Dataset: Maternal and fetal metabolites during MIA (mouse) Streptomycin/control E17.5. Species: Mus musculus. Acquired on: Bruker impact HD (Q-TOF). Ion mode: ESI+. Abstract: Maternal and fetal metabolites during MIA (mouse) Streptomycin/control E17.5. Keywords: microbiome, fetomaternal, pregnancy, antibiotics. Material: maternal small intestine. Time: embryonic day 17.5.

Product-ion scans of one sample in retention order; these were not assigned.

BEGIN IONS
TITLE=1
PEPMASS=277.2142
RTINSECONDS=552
151.066 18
166.087 100
168.950 17
172.905 13
190.926 18
217.105 17
219.131 12
228.934 13
256.089 13
261.225 18
END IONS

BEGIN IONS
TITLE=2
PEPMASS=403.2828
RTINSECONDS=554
97.104 9
177.170 8
203.174 9
269.127 8
313.249 16
360.235 10
362.232 9
369.216 9
401.254 8
403.283 100
END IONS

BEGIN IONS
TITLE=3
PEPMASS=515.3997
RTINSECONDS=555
112.029 10
231.145 18
313.206 7
331.215 19
350.259 100
350.760 36
387.246 6
388.249 7
405.255 6
515.398 31
END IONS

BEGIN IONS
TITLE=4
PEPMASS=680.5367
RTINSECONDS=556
350.259 16
350.761 8
353.267 100
354.270 14
515.398 12
515.900 7
END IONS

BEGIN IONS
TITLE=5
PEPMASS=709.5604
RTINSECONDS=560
353.267 100
354.270 21
363.264 4
379.283 87
380.285 18
END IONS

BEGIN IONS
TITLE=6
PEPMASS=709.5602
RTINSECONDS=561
184.075 7
351.220 6
353.267 100
354.269 22
363.264 5
379.282 99
380.284 19
END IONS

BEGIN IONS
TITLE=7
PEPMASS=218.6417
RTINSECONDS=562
83.084 6
121.101 10
131.002 28
134.999 7
149.012 55
149.135 7
167.023 44
207.133 100
207.255 10
216.135 7
END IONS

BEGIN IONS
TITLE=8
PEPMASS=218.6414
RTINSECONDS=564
111.115 22
121.049 11
131.002 26
149.015 57
167.025 55
173.111 19
175.110 11
207.133 100
208.136 21
216.140 43
END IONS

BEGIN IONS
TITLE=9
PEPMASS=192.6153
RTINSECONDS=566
109.103 17
135.044 14
136.050 14
137.053 15
144.064 16
150.059 21
157.071 26
165.083 22
181.106 100
190.113 35
END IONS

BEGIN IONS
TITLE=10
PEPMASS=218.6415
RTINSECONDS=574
95.086 8
119.001 14
131.001 20
149.012 39
165.163 8
167.024 45
198.128 16
207.132 100
209.130 8
216.140 23
END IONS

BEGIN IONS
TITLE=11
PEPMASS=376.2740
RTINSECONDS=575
131.001 9
244.151 7
265.252 14
283.265 7
339.218 28
339.291 12
357.236 14
357.298 7
374.308 7
376.275 100
END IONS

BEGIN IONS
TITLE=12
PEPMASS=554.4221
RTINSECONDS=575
81.071 6
244.153 19
321.214 6
339.221 27
339.297 8
357.234 10
376.273 100
376.775 39
377.274 11
554.422 25
END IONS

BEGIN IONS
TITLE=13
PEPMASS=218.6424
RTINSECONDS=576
131.005 36
149.012 99
167.022 48
189.006 20
198.132 20
207.133 100
208.132 19
216.138 83
216.817 20
217.105 20
END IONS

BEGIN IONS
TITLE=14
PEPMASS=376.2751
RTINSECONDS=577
149.018 20
241.145 14
247.241 15
265.249 27
321.210 16
339.219 18
339.289 29
357.300 23
374.306 48
376.278 100
END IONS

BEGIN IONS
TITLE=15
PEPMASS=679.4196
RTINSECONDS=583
151.082 2
173.124 2
184.071 5
337.200 3
380.276 4
413.189 2
545.382 2
603.391 3
677.411 4
679.422 100
END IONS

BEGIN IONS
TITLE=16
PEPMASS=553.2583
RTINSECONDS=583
97.071 3
172.932 3
227.899 3
380.268 3
417.292 3
527.983 8
528.990 3
537.003 8
537.508 3
553.257 100
END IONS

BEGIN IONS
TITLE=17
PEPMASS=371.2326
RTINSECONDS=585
95.082 28
135.116 27
264.270 26
268.301 100
283.148 23
326.291 30
335.261 34
336.256 38
353.259 37
369.230 49
END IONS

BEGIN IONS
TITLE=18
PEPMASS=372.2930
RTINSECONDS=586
83.084 12
95.082 10
109.103 8
258.051 9
264.272 10
268.297 25
310.179 9
330.330 9
335.259 16
372.295 100
END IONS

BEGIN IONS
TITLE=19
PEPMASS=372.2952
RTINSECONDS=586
81.072 12
198.967 16
216.983 13
229.156 12
268.295 19
269.298 10
311.295 12
335.249 11
355.272 11
372.297 100
END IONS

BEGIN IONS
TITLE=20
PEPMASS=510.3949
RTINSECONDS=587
162.953 10
240.980 11
354.376 18
371.858 12
380.276 12
462.131 13
467.353 12
492.376 19
508.370 18
510.395 100
END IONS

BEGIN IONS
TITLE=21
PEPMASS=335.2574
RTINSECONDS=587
140.080 9
174.952 6
203.037 6
209.897 6
251.034 7
316.236 14
316.741 6
332.973 6
333.235 11
335.257 100
END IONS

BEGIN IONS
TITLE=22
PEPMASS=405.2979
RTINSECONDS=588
97.108 15
184.075 12
265.189 13
282.287 13
354.751 15
365.177 14
383.285 23
398.334 25
403.285 18
405.294 100
END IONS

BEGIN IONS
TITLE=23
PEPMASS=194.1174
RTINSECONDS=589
121.101 10
134.073 10
134.990 12
135.046 29
136.973 13
153.934 11
158.074 6
191.121 22
194.120 100
END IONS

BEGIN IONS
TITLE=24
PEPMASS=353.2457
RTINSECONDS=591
142.124 8
184.074 70
264.270 50
265.269 20
317.235 14
331.303 28
343.280 18
349.320 13
351.227 18
353.246 100
END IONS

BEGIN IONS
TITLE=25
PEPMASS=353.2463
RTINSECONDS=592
132.990 8
147.083 7
184.073 77
264.270 51
331.302 13
343.293 23
343.798 8
351.225 12
351.701 8
353.245 100
END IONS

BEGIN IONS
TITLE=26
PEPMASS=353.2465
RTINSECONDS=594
117.074 12
184.074 100
185.078 19
254.213 11
264.270 71
331.229 15
331.307 29
343.283 31
343.796 18
353.246 58
END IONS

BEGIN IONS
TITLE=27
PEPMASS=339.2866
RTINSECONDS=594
97.016 11
115.052 11
281.216 17
303.235 11
305.077 12
305.247 11
337.061 12
337.106 100
337.272 96
339.289 92
END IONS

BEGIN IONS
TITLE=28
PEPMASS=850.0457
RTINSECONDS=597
184.083 10
313.206 14
331.211 22
583.971 10
675.977 13
807.928 10
808.000 100
808.999 13
847.627 12
850.056 33
END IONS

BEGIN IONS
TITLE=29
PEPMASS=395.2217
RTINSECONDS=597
158.997 36
174.990 43
189.006 72
331.173 49
349.186 39
367.199 100
369.198 87
372.209 96
374.200 32
395.218 52
END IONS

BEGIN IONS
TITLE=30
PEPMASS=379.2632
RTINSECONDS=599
179.164 3
201.116 2
262.110 2
313.206 5
314.206 3
331.213 17
345.272 2
377.217 2
377.270 13
379.263 100
END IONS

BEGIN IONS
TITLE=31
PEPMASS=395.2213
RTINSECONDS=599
174.993 20
177.004 20
189.007 21
331.181 21
349.188 36
367.198 65
369.192 21
372.206 58
393.300 100
395.225 31
END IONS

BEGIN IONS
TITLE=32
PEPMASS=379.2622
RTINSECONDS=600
292.842 2
303.220 3
313.206 10
314.211 2
331.217 20
332.221 2
349.223 6
354.223 2
377.266 18
379.262 100
END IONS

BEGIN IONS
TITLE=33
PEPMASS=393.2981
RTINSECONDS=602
145.015 2
158.997 4
174.989 3
203.020 2
331.178 2
349.187 6
350.191 2
367.200 11
372.206 11
393.298 100
END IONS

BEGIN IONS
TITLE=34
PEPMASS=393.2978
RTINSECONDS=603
145.017 4
174.992 4
189.006 4
191.019 4
331.180 3
349.187 10
367.200 13
368.207 3
372.203 10
393.297 100
END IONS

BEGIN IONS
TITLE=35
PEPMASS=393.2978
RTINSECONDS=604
145.014 21
174.990 10
189.004 24
252.112 10
349.181 26
354.191 10
367.196 38
372.202 46
373.216 12
393.298 100
END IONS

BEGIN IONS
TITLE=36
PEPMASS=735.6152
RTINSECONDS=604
126.054 10
184.074 100
185.073 8
365.302 91
366.304 18
393.296 63
591.579 7
732.606 28
733.625 7
733.881 7
END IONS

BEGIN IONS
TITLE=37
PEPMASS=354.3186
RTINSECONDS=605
90.977 16
133.068 16
135.086 19
184.073 100
264.270 67
265.277 22
339.285 17
343.290 22
343.792 24
354.320 56
END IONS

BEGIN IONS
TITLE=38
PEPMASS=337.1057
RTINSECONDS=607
125.006 11
216.097 11
224.903 12
257.186 14
294.905 21
312.983 14
313.206 15
317.202 12
320.252 15
337.106 100
END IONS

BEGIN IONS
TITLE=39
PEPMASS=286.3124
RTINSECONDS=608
116.109 15
198.877 13
223.910 17
235.916 16
239.888 20
261.892 24
279.905 28
280.908 18
284.296 100
286.310 68
END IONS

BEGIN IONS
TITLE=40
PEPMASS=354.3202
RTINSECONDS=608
184.075 91
256.265 34
259.289 22
264.268 100
265.271 18
331.303 69
343.279 52
343.788 27
349.322 19
352.015 19
END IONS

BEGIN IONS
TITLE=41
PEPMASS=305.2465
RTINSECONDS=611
193.069 4
200.018 4
250.113 6
260.211 6
261.152 7
276.872 4
285.111 5
303.140 4
303.233 7
305.245 100
END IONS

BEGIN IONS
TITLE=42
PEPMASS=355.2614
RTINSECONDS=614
121.104 8
207.805 6
245.231 9
313.290 7
329.734 6
331.305 27
349.850 6
353.238 14
353.296 86
355.264 100
END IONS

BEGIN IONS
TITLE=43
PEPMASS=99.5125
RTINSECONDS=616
88.003 93
96.007 50
97.009 100
97.029 32
END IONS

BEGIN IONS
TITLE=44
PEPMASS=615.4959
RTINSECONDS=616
104.107 5
242.091 6
269.086 4
274.094 5
358.277 4
475.718 4
493.674 4
600.495 4
613.428 11
615.493 100
END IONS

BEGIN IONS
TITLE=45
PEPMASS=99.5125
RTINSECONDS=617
88.002 31
89.001 14
96.012 19
97.010 100
END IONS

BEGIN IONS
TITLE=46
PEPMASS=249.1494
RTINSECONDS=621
85.098 28
143.974 16
157.974 19
158.982 19
159.993 23
163.986 23
166.984 38
190.002 100
192.000 30
231.035 16
END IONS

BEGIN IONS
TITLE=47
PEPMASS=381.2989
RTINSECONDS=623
85.104 9
86.097 9
109.100 32
123.039 7
147.094 7
255.145 7
341.183 11
359.238 10
378.772 7
381.297 100
END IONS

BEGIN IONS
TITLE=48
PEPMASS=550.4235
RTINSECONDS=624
173.021 6
294.241 6
376.398 28
384.742 6
507.381 19
527.992 13
532.418 15
533.417 9
548.409 30
550.426 100
END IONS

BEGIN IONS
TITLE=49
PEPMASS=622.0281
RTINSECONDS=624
243.940 4
247.936 5
290.934 4
393.972 10
457.272 4
477.988 5
540.010 16
541.022 6
620.382 5
622.029 100
END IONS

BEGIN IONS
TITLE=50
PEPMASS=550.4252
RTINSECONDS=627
115.962 8
142.029 11
427.483 8
527.998 26
529.003 11
532.415 15
533.475 8
536.997 19
548.409 17
550.423 100
END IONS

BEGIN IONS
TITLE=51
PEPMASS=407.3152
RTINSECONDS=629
86.098 9
132.005 6
184.045 7
184.070 9
263.764 7
264.266 14
265.232 7
363.200 6
386.089 7
407.313 100
END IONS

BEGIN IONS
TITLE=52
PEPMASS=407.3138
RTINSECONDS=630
169.029 8
170.995 7
175.156 7
184.075 13
185.011 20
218.102 8
266.978 8
275.134 9
381.214 8
407.314 100
END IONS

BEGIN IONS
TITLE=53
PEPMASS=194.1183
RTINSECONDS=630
94.000 6
135.044 45
148.966 6
190.988 6
194.120 100
END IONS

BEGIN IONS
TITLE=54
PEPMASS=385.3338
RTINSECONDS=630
92.902 14
121.099 17
123.122 15
210.887 19
275.273 32
293.285 100
311.294 24
338.334 22
367.336 17
383.280 39
END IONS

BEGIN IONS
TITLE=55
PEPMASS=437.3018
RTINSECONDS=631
81.071 21
83.085 18
113.001 40
155.019 16
169.031 100
249.247 15
325.318 32
371.267 13
373.223 14
437.305 28
END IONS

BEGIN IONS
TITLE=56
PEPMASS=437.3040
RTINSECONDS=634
75.043 16
112.999 42
169.026 100
184.071 22
325.315 19
326.257 10
383.006 10
423.303 10
427.283 14
437.305 35
END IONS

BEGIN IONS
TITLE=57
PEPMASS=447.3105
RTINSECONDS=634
176.047 7
379.171 7
401.251 9
407.750 10
420.714 9
426.330 15
445.246 22
445.280 13
445.313 11
447.312 100
END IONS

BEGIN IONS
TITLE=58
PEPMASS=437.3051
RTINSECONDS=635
75.044 12
113.001 60
169.027 100
170.035 16
184.077 19
241.209 12
327.224 13
327.329 20
435.302 24
437.305 34
END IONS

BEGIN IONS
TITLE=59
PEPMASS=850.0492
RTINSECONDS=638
173.998 7
180.974 10
184.073 13
205.065 9
339.869 8
655.973 11
675.992 19
807.998 100
808.994 8
850.051 35
END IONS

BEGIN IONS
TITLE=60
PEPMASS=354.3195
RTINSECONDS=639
86.099 14
95.017 19
184.074 100
239.223 15
259.219 13
264.268 19
313.291 19
331.306 23
332.306 23
354.321 63
END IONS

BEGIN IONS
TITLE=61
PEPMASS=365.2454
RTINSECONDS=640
150.038 15
184.035 10
184.067 17
186.072 13
203.018 11
219.015 11
265.147 12
277.120 13
363.286 52
365.245 100
END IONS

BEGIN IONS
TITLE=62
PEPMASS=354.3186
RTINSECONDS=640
86.099 9
124.998 11
184.074 100
234.174 12
263.229 9
264.266 30
296.013 9
331.301 23
332.308 19
354.318 23
END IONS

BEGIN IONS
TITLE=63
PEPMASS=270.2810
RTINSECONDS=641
128.964 5
148.090 6
163.010 11
214.160 8
236.121 5
237.039 4
262.960 9
270.282 100
END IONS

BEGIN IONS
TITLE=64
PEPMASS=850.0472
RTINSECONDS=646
184.075 23
319.938 10
427.181 8
715.791 14
781.723 8
805.550 9
807.996 100
808.998 32
846.619 8
850.042 27
END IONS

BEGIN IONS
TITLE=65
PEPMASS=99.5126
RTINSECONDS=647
88.004 20
90.506 13
92.013 32
97.010 78
99.511 100
END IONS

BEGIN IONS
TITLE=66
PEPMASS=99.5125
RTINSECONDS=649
78.940 38
79.000 37
88.005 67
88.024 42
89.004 24
96.989 25
97.009 100
98.013 49
END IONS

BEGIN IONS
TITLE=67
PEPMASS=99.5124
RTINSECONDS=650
96.006 18
96.977 14
97.008 100
97.998 18
END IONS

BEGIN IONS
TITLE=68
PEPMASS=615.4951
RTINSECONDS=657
270.277 2
329.241 11
330.239 3
330.919 2
611.912 2
612.384 2
612.416 2
612.479 2
613.396 3
615.500 100
END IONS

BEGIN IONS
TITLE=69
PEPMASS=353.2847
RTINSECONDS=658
139.079 6
180.085 12
196.059 6
229.193 7
264.272 7
331.314 14
333.159 7
350.318 8
351.171 13
353.282 100
END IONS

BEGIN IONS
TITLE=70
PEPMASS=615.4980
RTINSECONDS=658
186.077 1
329.244 31
330.246 9
601.516 2
615.496 100
END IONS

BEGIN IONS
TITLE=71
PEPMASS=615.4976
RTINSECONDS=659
126.054 2
329.243 38
330.245 6
611.884 2
615.497 100
END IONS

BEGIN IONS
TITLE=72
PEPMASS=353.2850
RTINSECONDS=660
75.026 12
93.033 20
117.075 14
149.029 13
173.023 13
184.072 12
312.049 13
331.299 39
351.252 38
353.288 100
END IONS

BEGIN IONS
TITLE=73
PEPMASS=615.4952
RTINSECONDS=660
215.156 1
284.825 1
329.245 28
330.248 4
397.270 1
473.232 1
611.889 1
613.458 2
613.513 2
615.494 100
END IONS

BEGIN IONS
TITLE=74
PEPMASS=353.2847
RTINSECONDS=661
86.098 17
115.059 24
184.024 16
184.077 63
201.164 15
327.040 16
331.304 100
333.295 22
351.234 25
353.290 71
END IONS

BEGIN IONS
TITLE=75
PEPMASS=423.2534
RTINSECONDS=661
173.010 30
174.992 59
187.008 29
189.008 30
341.199 28
359.209 45
377.230 56
379.222 42
395.229 100
400.229 36
END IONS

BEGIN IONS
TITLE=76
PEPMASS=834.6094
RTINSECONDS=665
125.000 4
184.074 100
834.609 26
END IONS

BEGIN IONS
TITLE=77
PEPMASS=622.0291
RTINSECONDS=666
87.043 13
117.093 5
160.110 5
233.183 7
393.973 6
413.980 5
540.001 6
603.520 6
620.383 5
622.029 100
END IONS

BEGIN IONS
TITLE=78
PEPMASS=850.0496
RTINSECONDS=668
184.074 36
355.956 8
623.774 8
675.975 17
774.393 7
798.909 7
808.003 100
808.937 7
808.996 21
850.044 46
END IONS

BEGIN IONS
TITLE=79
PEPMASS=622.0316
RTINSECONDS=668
87.043 10
117.094 4
175.136 5
245.938 7
329.959 4
393.962 4
477.999 5
540.015 7
619.377 10
622.030 100
END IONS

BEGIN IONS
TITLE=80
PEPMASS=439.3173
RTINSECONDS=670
75.041 24
86.106 15
113.001 78
167.181 14
169.029 100
197.226 14
208.904 13
327.331 30
328.330 22
369.897 14
END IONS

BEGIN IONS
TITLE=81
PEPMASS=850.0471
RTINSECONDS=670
175.987 9
184.074 11
221.065 8
318.941 7
675.982 16
805.532 9
808.002 100
809.011 18
846.567 10
850.043 30
END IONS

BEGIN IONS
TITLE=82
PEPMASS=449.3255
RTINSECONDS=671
137.011 14
158.021 15
183.134 14
342.143 15
392.210 14
437.811 19
447.297 21
447.347 16
447.381 32
449.323 100
END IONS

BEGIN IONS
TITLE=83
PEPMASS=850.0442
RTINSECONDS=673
80.063 16
184.076 75
451.945 12
543.969 12
646.018 12
655.967 12
807.989 100
809.004 26
809.993 25
850.047 34
END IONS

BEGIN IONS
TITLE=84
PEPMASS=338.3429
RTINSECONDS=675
83.085 13
97.100 10
111.121 7
149.134 10
184.075 9
205.199 7
264.268 11
303.304 9
321.318 13
338.343 100
END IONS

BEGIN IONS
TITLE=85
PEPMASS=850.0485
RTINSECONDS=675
184.076 40
221.074 9
226.918 8
563.946 11
675.982 10
807.998 100
809.001 15
847.646 9
848.373 9
850.046 51
END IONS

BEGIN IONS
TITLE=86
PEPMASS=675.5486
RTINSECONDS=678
125.002 5
184.074 100
675.547 46
END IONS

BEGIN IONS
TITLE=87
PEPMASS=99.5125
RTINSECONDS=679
88.004 16
97.010 100
97.511 21
98.005 20
99.511 70
END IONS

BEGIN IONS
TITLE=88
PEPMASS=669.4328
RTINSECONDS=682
87.045 9
120.089 2
177.158 3
287.189 3
644.847 3
646.402 3
646.904 3
666.955 18
667.452 11
669.432 100
END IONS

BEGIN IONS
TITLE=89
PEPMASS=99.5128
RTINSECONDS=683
88.006 36
89.002 32
97.011 100
98.007 19
END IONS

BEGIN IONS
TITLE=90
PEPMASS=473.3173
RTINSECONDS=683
249.068 57
305.127 32
306.136 12
361.194 84
362.197 10
417.253 37
418.258 10
471.297 11
471.328 12
473.319 100
END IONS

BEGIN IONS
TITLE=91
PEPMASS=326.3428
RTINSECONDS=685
238.879 5
261.896 8
279.908 17
284.297 100
285.295 9
285.328 4
324.322 5
326.341 22
END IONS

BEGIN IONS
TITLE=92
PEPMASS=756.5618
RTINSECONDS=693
184.071 11
461.418 1
502.336 2
617.591 2
618.597 1
713.980 1
754.539 1
754.572 2
755.039 1
756.560 100
END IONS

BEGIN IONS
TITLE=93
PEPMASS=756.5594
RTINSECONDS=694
184.075 6
502.335 2
503.351 1
594.495 1
613.551 1
615.494 1
617.592 1
670.640 1
754.573 1
756.559 100
END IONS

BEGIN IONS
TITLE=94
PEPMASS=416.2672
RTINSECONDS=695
218.031 13
395.755 85
395.996 14
396.252 25
396.756 32
399.437 13
404.758 100
405.254 27
405.753 46
406.250 16
END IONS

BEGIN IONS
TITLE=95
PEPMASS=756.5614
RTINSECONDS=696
184.073 24
185.076 3
577.511 2
612.565 2
613.552 3
614.549 2
615.495 4
617.590 2
619.614 3
756.561 100
END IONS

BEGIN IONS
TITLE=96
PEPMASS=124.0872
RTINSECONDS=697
115.967 4
124.087 100
END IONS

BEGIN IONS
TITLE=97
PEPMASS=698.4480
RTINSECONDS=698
81.030 3
87.045 15
184.074 73
675.445 5
675.958 6
695.969 17
696.475 15
698.452 100
END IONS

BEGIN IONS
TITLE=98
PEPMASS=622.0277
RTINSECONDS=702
246.924 3
287.947 7
327.258 3
340.294 3
558.020 4
601.522 5
618.411 6
619.369 11
620.402 3
622.030 100
END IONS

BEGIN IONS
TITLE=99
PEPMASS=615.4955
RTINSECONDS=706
109.092 5
313.274 6
469.470 5
502.676 6
573.361 6
611.394 6
611.892 11
612.400 14
612.444 8
615.492 100
END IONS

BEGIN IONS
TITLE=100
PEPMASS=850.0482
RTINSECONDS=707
184.071 21
226.948 8
339.942 5
675.989 16
807.861 5
808.002 100
809.012 10
810.006 7
811.539 5
850.047 31
END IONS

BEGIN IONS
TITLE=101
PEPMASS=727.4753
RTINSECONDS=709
87.044 10
184.073 9
685.431 5
704.472 9
724.812 7
724.995 22
725.143 4
725.498 20
725.827 3
727.473 100
END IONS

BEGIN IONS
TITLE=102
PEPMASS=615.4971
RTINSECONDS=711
151.141 4
220.163 5
337.278 9
339.285 7
399.717 3
573.377 3
602.530 7
612.405 7
613.232 5
615.498 100
END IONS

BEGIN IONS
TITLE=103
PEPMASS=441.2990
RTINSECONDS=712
75.044 20
113.000 29
136.125 8
190.897 8
254.130 9
340.319 10
435.191 9
439.282 10
439.305 14
441.296 100
END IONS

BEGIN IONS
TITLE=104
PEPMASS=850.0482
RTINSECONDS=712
184.072 24
245.940 7
271.157 6
275.087 6
280.237 7
543.952 8
807.998 100
808.997 24
847.591 11
850.043 28
END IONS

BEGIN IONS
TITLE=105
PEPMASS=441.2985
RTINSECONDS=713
85.100 6
109.105 6
113.001 18
114.002 6
327.312 7
366.991 5
379.223 11
423.260 5
431.301 6
441.295 100
END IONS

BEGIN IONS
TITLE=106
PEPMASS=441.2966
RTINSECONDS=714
112.999 10
151.861 8
184.074 4
246.246 7
269.295 6
300.792 4
315.157 4
355.751 4
393.316 4
441.298 100
END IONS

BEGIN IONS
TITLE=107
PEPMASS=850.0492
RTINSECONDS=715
184.074 21
313.274 11
411.947 7
464.332 8
543.972 7
655.969 8
808.002 100
808.998 18
847.534 9
850.047 23
END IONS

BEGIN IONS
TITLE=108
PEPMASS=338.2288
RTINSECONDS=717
100.075 50
104.079 43
109.100 55
137.120 43
158.008 43
167.021 45
193.121 43
241.180 100
258.836 48
263.233 41
END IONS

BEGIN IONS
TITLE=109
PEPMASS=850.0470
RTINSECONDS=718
184.075 25
522.991 13
543.970 10
615.494 10
675.992 10
807.999 100
808.996 30
815.529 17
846.617 15
850.044 58
END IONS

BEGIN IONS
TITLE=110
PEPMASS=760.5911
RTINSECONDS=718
86.097 5
184.074 100
619.603 7
621.491 4
756.997 10
758.574 14
760.584 24
END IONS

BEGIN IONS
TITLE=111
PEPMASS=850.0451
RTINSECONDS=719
160.108 9
184.073 24
305.977 9
615.494 10
675.988 22
807.939 11
808.007 100
808.995 23
809.026 24
850.052 56
END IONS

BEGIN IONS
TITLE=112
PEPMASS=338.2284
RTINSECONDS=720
95.086 82
96.095 80
121.095 75
146.996 80
173.120 75
174.032 95
231.050 100
297.152 75
316.222 77
333.196 80
END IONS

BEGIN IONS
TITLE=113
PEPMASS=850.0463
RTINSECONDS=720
184.073 8
219.889 10
246.916 8
345.796 7
474.117 7
675.978 12
755.389 9
808.002 100
809.009 16
850.039 27
END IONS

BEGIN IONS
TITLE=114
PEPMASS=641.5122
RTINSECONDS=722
83.086 5
157.123 4
235.157 5
339.282 4
340.285 5
354.381 4
441.324 4
481.495 5
639.920 5
641.510 100
END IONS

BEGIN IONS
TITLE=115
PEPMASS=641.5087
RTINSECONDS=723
87.041 7
172.204 5
272.199 6
282.271 5
338.292 5
441.295 9
442.294 6
504.773 6
639.464 7
641.511 100
END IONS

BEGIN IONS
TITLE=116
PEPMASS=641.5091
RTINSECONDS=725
171.012 7
304.249 6
324.083 8
339.275 6
460.087 8
483.324 8
639.429 6
639.537 8
639.752 7
641.511 100
END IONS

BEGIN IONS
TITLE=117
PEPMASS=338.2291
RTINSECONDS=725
81.070 100
103.094 78
110.112 78
111.117 67
123.119 72
135.117 83
192.997 67
196.081 97
207.013 72
209.016 67
END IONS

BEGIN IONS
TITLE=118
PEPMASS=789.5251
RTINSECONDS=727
184.074 100
185.076 5
605.548 15
647.505 18
648.507 6
786.601 10
787.669 9
789.527 7
END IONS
